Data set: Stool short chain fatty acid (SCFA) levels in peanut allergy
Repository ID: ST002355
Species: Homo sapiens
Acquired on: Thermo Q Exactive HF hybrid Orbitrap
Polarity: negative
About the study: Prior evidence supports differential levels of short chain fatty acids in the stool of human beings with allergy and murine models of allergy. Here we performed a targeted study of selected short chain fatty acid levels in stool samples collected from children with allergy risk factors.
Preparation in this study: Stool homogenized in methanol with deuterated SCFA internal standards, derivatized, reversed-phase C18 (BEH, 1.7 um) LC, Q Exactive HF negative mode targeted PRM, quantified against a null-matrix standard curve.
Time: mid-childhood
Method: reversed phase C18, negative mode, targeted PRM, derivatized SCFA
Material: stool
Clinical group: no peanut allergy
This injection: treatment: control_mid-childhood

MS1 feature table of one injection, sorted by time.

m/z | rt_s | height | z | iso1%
230.9882 | 576 | 6.9e3 | - | -
239.1894 | 576 | 6.8e3 | - | -
406.9974 | 576 | 6.7e3 | - | -
249.0158 | 576 | 5.5e3 | - | -
151.0393 | 576 | 1.5e4 | - | -
185.0274 | 576 | 6.9e3 | - | -
168.9912 | 576 | 6.7e3 | - | -
158.8924 | 576 | 6.2e3 | - | -
257.0257 | 576 | 9.1e3 | - | -
254.9902 | 576 | 7.9e3 | - | -
234.9344 | 576 | 7.8e3 | - | -
411.0469 | 576 | 6.9e3 | - | -
280.0111 | 576 | 6.4e3 | - | -
235.9904 | 577 | 1.5e4 | - | -
173.9772 | 577 | 7.0e3 | - | -
254.9865 | 577 | 6.8e3 | - | -
455.0149 | 577 | 6.1e3 | - | -
318.8755 | 577 | 5.6e3 | - | -
171.9802 | 577 | 1.9e4 | - | -
261.0998 | 577 | 1.7e4 | - | -
197.0757 | 577 | 1.1e4 | - | -
282.9542 | 577 | 8.4e3 | - | -
298.8879 | 577 | 6.9e3 | - | -
174.9969 | 577 | 6.5e3 | - | -
219.9500 | 577 | 6.2e3 | - | -
357.0191 | 577 | 6.1e3 | - | -
307.1054 | 577 | 1.6e4 | - | -
443.8663 | 577 | 6.5e3 | - | -
305.0033 | 578 | 1.2e4 | - | -
193.9265 | 578 | 8.4e3 | - | -
361.0137 | 578 | 8.3e3 | - | -
262.9955 | 578 | 8.1e3 | - | -
234.1583 | 578 | 7.0e3 | - | -
377.0250 | 578 | 6.7e3 | - | -
277.0114 | 578 | 6.3e3 | - | -
301.0322 | 578 | 5.4e3 | - | -
343.0032 | 579 | 6.1e3 | - | -
222.9111 | 579 | 5.6e3 | - | -
449.2767 | 579 | 7.3e3 | - | -
158.8925 | 579 | 5.9e3 | - | -
215.1289 | 579 | 1.0e4 | - | -
290.9918 | 579 | 9.4e3 | - | -
228.9086 | 579 | 6.6e3 | - | -
437.2765 | 579 | 1.8e4 | - | -
174.9145 | 579 | 6.7e3 | - | -
229.9012 | 579 | 6.2e3 | - | -
208.9842 | 579 | 6.1e3 | - | -
170.9868 | 580 | 1.1e4 | - | -
411.0470 | 580 | 6.9e3 | - | -
183.0053 | 580 | 6.7e3 | - | -
212.9980 | 580 | 6.1e3 | - | -
189.8887 | 580 | 6.0e3 | - | -
234.9838 | 580 | 5.7e3 | - | -
286.9766 | 580 | 1.5e4 | - | -
273.9189 | 580 | 9.0e3 | - | -
174.9974 | 580 | 8.3e3 | - | -
219.8626 | 580 | 6.4e3 | - | -
230.9091 | 580 | 7.1e3 | - | -
365.0448 | 580 | 7.0e3 | - | -
362.9418 | 580 | 6.5e3 | - | -
230.9882 | 580 | 6.0e3 | - | -
318.0929 | 580 | 2.8e4 | - | -
309.1000 | 580 | 1.2e4 | - | -
350.8592 | 580 | 6.1e3 | - | -
443.0169 | 580 | 6.1e3 | - | -
336.1573 | 581 | 2.3e4 | - | -
379.0044 | 581 | 7.5e3 | - | -
200.9193 | 581 | 7.0e3 | - | -
459.0121 | 581 | 5.7e3 | - | -
217.0094 | 581 | 5.4e3 | - | -
315.0742 | 581 | 1.4e4 | - | -
180.8993 | 581 | 7.2e3 | - | -
242.8750 | 581 | 5.9e3 | - | -
440.1335 | 581 | 1.6e4 | - | -
235.9907 | 581 | 1.5e4 | - | -
153.8679 | 581 | 7.0e3 | - | -
222.0885 | 581 | 5.9e3 | - | -
402.1477 | 581 | 1.2e4 | - | -
164.9282 | 581 | 9.4e3 | - | -
365.1411 | 581 | 8.4e3 | - | -
250.1453 | 581 | 7.6e3 | - | -
154.9955 | 581 | 7.5e3 | - | -
316.9871 | 581 | 7.4e3 | - | -
154.9275 | 581 | 6.6e3 | - | -
364.8786 | 581 | 6.4e3 | - | -
165.8938 | 582 | 9.7e3 | - | -
435.0286 | 582 | 7.1e3 | - | -
243.9472 | 582 | 6.7e3 | - | -
299.0327 | 582 | 7.7e3 | - | -
329.0436 | 582 | 6.0e3 | - | -
219.8455 | 582 | 7.8e3 | - | -
227.9669 | 582 | 6.5e3 | - | -
326.0169 | 582 | 5.7e3 | - | -
219.0086 | 582 | 5.4e3 | - | -
261.0170 | 583 | 1.4e4 | - | -
304.9178 | 583 | 8.4e3 | - | -
280.0112 | 583 | 7.0e3 | - | -
208.0727 | 583 | 8.3e3 | - | -
409.0514 | 583 | 6.1e3 | - | -
174.9983 | 583 | 1.3e4 | - | -
375.2396 | 583 | 7.7e3 | - | -
230.9091 | 583 | 7.6e3 | - | -
333.8989 | 583 | 7.5e3 | - | -
174.9145 | 583 | 6.8e3 | - | -
245.0050 | 583 | 6.2e3 | - | -
431.2297 | 583 | 8.5e3 | - | -
375.8786 | 583 | 7.8e3 | - | -
200.9194 | 583 | 6.1e3 | - | -
231.0063 | 584 | 2.0e4 | - | -
443.8663 | 584 | 8.0e3 | - | -
196.9841 | 584 | 6.3e3 | - | -
187.0384 | 584 | 5.5e3 | - | -
262.9947 | 584 | 8.2e3 | - | -
234.1583 | 584 | 6.7e3 | - | -
235.0978 | 584 | 7.6e3 | - | -
275.9066 | 584 | 6.0e3 | - | -
393.0202 | 584 | 8.3e3 | - | -
248.0802 | 584 | 6.9e3 | - | -
235.9908 | 585 | 1.5e4 | - | -
360.1735 | 585 | 1.6e4 | - | -
251.0316 | 585 | 7.4e3 | - | -
215.0136 | 585 | 7.0e3 | - | -
219.9500 | 585 | 6.0e3 | - | -
192.8901 | 585 | 5.7e3 | - | -
230.9001 | 585 | 7.7e3 | - | -
375.0293 | 585 | 5.5e3 | - | -
359.9989 | 586 | 8.9e3 | - | -
265.0310 | 586 | 8.8e3 | - | -
212.9980 | 586 | 6.3e3 | - | -
174.9982 | 586 | 1.2e4 | - | -
377.0450 | 586 | 6.6e3 | - | -
435.0287 | 586 | 6.0e3 | - | -
219.0086 | 586 | 5.9e3 | - | -
230.9891 | 586 | 7.1e3 | - | -
277.0114 | 586 | 7.0e3 | - | -
387.0108 | 586 | 6.9e3 | - | -
174.9146 | 586 | 6.8e3 | - | -
429.0012 | 586 | 6.8e3 | - | -
213.1041 | 587 | 1.1e4 | - | -
168.0297 | 587 | 7.8e3 | - | -
164.0460 | 587 | 6.4e3 | - | -
187.8733 | 587 | 6.4e3 | - | -
164.9283 | 587 | 9.3e3 | - | -
187.0185 | 587 | 8.3e3 | - | -
236.9794 | 587 | 8.0e3 | - | -
367.0404 | 587 | 7.4e3 | - | -
269.0023 | 587 | 7.3e3 | - | -
379.0045 | 587 | 7.2e3 | - | -
258.9815 | 587 | 6.6e3 | - | -
246.1643 | 587 | 6.1e3 | - | -
355.1420 | 587 | 2.6e4 | - | -
375.2397 | 587 | 9.6e3 | - | -
397.0111 | 587 | 6.2e3 | - | -
173.0814 | 587 | 5.9e3 | - | -
208.9842 | 587 | 5.5e3 | - | -
245.0017 | 587 | 1.2e4 | - | -
377.0248 | 587 | 6.0e3 | - | -
225.0156 | 588 | 2.2e4 | - | -
170.9869 | 588 | 9.9e3 | - | -
307.8755 | 588 | 6.5e3 | - | -
171.0658 | 588 | 6.5e3 | - | -
174.9259 | 588 | 6.2e3 | - | -
350.8591 | 588 | 6.1e3 | - | -
242.9898 | 588 | 8.1e3 | - | -
297.0483 | 588 | 7.5e3 | - | -
234.0524 | 588 | 2.6e4 | - | -
235.9909 | 588 | 1.5e4 | - | -
224.9957 | 588 | 9.7e3 | - | -
180.8993 | 588 | 7.0e3 | - | -
158.8925 | 588 | 6.4e3 | - | -
190.0619 | 588 | 1.1e4 | - | -
280.0581 | 588 | 1.1e4 | - | -
270.0294 | 588 | 9.1e3 | - | -
249.9642 | 588 | 6.5e3 | - | -
360.9938 | 588 | 5.8e3 | - | -
393.0203 | 589 | 6.9e3 | - | -
436.8781 | 589 | 5.7e3 | - | -
338.9888 | 589 | 1.3e4 | - | -
312.1727 | 589 | 9.2e3 | - | -
236.9793 | 589 | 7.8e3 | - | -
164.8950 | 589 | 7.2e3 | - | -
233.9470 | 589 | 6.5e3 | - | -
262.9954 | 590 | 8.6e3 | - | -
243.9472 | 590 | 7.7e3 | - | -
322.8875 | 590 | 6.0e3 | - | -
251.0151 | 590 | 1.0e4 | - | -
247.0202 | 590 | 9.4e3 | - | -
313.0324 | 590 | 8.9e3 | - | -
365.1411 | 590 | 8.3e3 | - | -
174.9147 | 590 | 7.1e3 | - | -
186.9292 | 590 | 6.0e3 | - | -
329.0074 | 590 | 7.7e3 | - | -
247.9848 | 590 | 7.6e3 | - | -
286.9928 | 590 | 6.8e3 | - | -
277.0114 | 590 | 6.3e3 | - | -
174.9978 | 591 | 1.0e4 | - | -
191.0195 | 591 | 6.7e3 | - | -
230.9886 | 591 | 6.5e3 | - | -
345.0387 | 591 | 9.1e3 | - | -
333.9389 | 591 | 8.8e3 | - | -
